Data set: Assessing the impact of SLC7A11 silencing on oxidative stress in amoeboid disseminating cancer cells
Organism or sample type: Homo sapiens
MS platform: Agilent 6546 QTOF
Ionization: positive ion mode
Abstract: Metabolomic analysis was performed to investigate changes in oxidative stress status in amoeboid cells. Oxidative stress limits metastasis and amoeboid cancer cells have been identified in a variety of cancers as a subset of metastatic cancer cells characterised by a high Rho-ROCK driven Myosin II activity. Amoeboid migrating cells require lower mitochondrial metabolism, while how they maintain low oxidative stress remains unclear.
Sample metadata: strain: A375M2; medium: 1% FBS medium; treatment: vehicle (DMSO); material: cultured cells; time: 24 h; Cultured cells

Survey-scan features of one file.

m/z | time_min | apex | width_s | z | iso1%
507.145 | 13.57 | 4.6e5 | 6 | 1 | 23
485.163 | 13.59 | 3.0e5 | 6 | 1 | 25
991.301 | 13.59 | 6.9e4 | 5 | 1 | 49
251.099 | 13.59 | 4.7e4 | 6 | 1 | 20
446.212 | 13.61 | 4.1e4 | 5 | 1 | 28
398.127 | 13.66 | 1.1e5 | 6 | 1 | 23
333.246 | 13.69 | 4.0e4 | 6 | 1 | 18
471.213 | 13.91 | 4.3e4 | 12 | 1 | 25
214.915 | 14.06 | 4.5e4 | 204 | - | -
424.106 | 14.27 | 6.1e4 | 6 | 1 | 23
536.276 | 14.29 | 4.7e4 | 6 | 1 | 32
453.374 | 14.29 | 3.6e4 | 5 | 1 | 33
648.220 | 14.46 | 5.7e5 | 6 | 1 | 36
608.228 | 14.46 | 8.5e4 | 6 | 1 | 45
664.193 | 14.46 | 8.3e4 | 6 | 1 | 42
626.238 | 14.46 | 6.2e4 | 6 | 1 | 35
332.596 | 14.46 | 4.4e4 | 6 | 2 | 31
368.323 | 14.54 | 3.3e5 | 5 | 1 | 23
523.174 | 14.58 | 1.3e5 | 6 | 1 | 29
539.147 | 14.58 | 3.5e4 | 6 | 1 | 23
550.426 | 14.63 | 1.1e5 | 7 | 1 | 39
406.198 | 14.66 | 1.0e5 | 6 | 1 | 33
320.254 | 14.69 | 8.4e4 | 5 | 1 | 28
366.138 | 14.71 | 3.9e4 | 5 | 1 | 21
336.249 | 14.71 | 3.9e4 | 5 | 1 | 27
211.141 | 14.83 | 3.8e4 | 6 | 1 | 13
274.271 | 14.84 | 5.4e4 | 5 | 1 | 22
257.133 | 14.86 | 8.9e4 | 8 | 1 | 15
213.143 | 14.86 | 6.9e4 | 7 | 1 | 15
453.206 | 14.86 | 3.4e4 | 6 | - | -
355.364 | 14.88 | 2.2e5 | 8 | 1 | 26
423.365 | 14.89 | 2.2e5 | 5 | 1 | 28
523.174 | 14.94 | 7.3e5 | 6 | 1 | 25
539.148 | 14.94 | 7.5e4 | 7 | 1 | 29
339.370 | 15.04 | 8.9e5 | 8 | 1 | 25
322.343 | 15.04 | 1.4e5 | 8 | 1 | 25
523.174 | 15.18 | 7.5e4 | 6 | 1 | 30
773.267 | 15.33 | 3.6e4 | 7 | 1 | 44
288.286 | 15.34 | 6.3e4 | 6 | 1 | 23
261.222 | 15.41 | 4.9e4 | 5 | 1 | 18
211.142 | 15.44 | 4.9e4 | 7 | 1 | 16
435.149 | 15.49 | 3.5e4 | 10 | 1 | 28
288.287 | 15.58 | 3.5e4 | 5 | 1 | 26
214.251 | 15.59 | 1.2e5 | 6 | 1 | 16
648.222 | 15.63 | 1.8e6 | 6 | 1 | 32
664.195 | 15.63 | 2.4e5 | 6 | 1 | 30
1273.453 | 15.63 | 4.4e4 | 5 | 1 | 70
431.090 | 15.68 | 4.8e4 | 6 | 1 | 32
230.245 | 15.69 | 3.7e4 | 6 | 1 | 19
273.088 | 15.83 | 5.5e4 | 6 | 1 | 21
773.267 | 15.89 | 4.8e4 | 6 | 1 | 40
158.152 | 15.98 | 4.7e4 | 7 | 1 | 14
342.370 | 15.99 | 3.5e4 | 6 | 1 | 26
648.222 | 16.03 | 2.9e5 | 9 | 1 | 34
225.146 | 16.08 | 6.1e4 | 8 | 1 | 16
247.128 | 16.08 | 4.3e4 | 7 | 1 | 18
773.268 | 16.16 | 2.1e5 | 7 | 1 | 44
789.242 | 16.16 | 5.2e4 | 6 | 1 | 36
664.195 | 16.16 | 4.3e4 | 16 | 1 | 37
368.324 | 16.36 | 1.4e5 | 5 | 1 | 30
265.102 | 16.36 | 3.8e4 | 7 | 1 | 17
309.128 | 16.39 | 5.6e4 | 6 | 1 | 21
253.261 | 16.43 | 9.9e4 | 7 | 1 | 23
648.222 | 16.46 | 4.9e4 | 7 | 1 | 33
453.184 | 16.46 | 4.0e4 | 8 | 1 | 26
337.123 | 16.48 | 4.3e4 | 6 | - | -
309.128 | 16.56 | 5.1e4 | 6 | 1 | 16
437.190 | 16.58 | 4.4e4 | 7 | 1 | 29
270.313 | 16.59 | 6.9e4 | 5 | 1 | 18
311.144 | 16.61 | 9.5e4 | 12 | 1 | 18
287.083 | 16.68 | 5.6e4 | 10 | 1 | 16
372.117 | 16.69 | 8.4e4 | 7 | 1 | 24
553.378 | 16.83 | 7.6e4 | 71 | - | -
417.140 | 16.83 | 4.6e4 | 6 | 1 | 27
311.182 | 16.83 | 4.4e4 | 7 | 1 | 19
333.164 | 16.84 | 2.7e5 | 6 | 1 | 22
355.146 | 16.84 | 4.2e4 | 7 | 1 | 18
367.206 | 16.86 | 8.4e4 | 9 | 1 | 21
553.365 | 16.93 | 6.1e4 | 14 | - | -
369.185 | 16.93 | 3.9e4 | 7 | 1 | 20
451.161 | 17.01 | 4.7e4 | 6 | 1 | 31
304.298 | 17.06 | 3.0e6 | 5 | 1 | 26
212.235 | 17.06 | 1.6e5 | 5 | 1 | 16
242.282 | 17.06 | 7.1e4 | 7 | 1 | 17
927.664 | 17.14 | 7.2e4 | 21 | 1 | 61
412.317 | 17.18 | 3.5e4 | 5 | - | -
453.164 | 17.24 | 1.0e6 | 8 | 1 | 25
867.365 | 17.24 | 1.9e5 | 5 | 1 | 55
851.390 | 17.24 | 1.2e5 | 6 | 1 | 59
474.256 | 17.24 | 1.0e5 | 10 | 1 | 35
437.190 | 17.26 | 1.6e6 | 8 | 1 | 27
827.464 | 17.26 | 1.3e5 | 8 | 1 | 53
415.208 | 17.26 | 7.4e4 | 7 | 1 | 30
951.591 | 17.26 | 5.0e4 | 9 | 1 | 62
323.144 | 17.44 | 8.5e5 | 6 | 1 | 16
529.353 | 17.46 | 4.1e4 | 9 | 1 | 33
553.365 | 17.54 | 7.4e4 | 20 | - | -
919.472 | 17.59 | 3.4e4 | 5 | 1 | 54
257.113 | 17.64 | 9.3e4 | 9 | 1 | 18
399.145 | 17.64 | 5.9e4 | 6 | 1 | 28
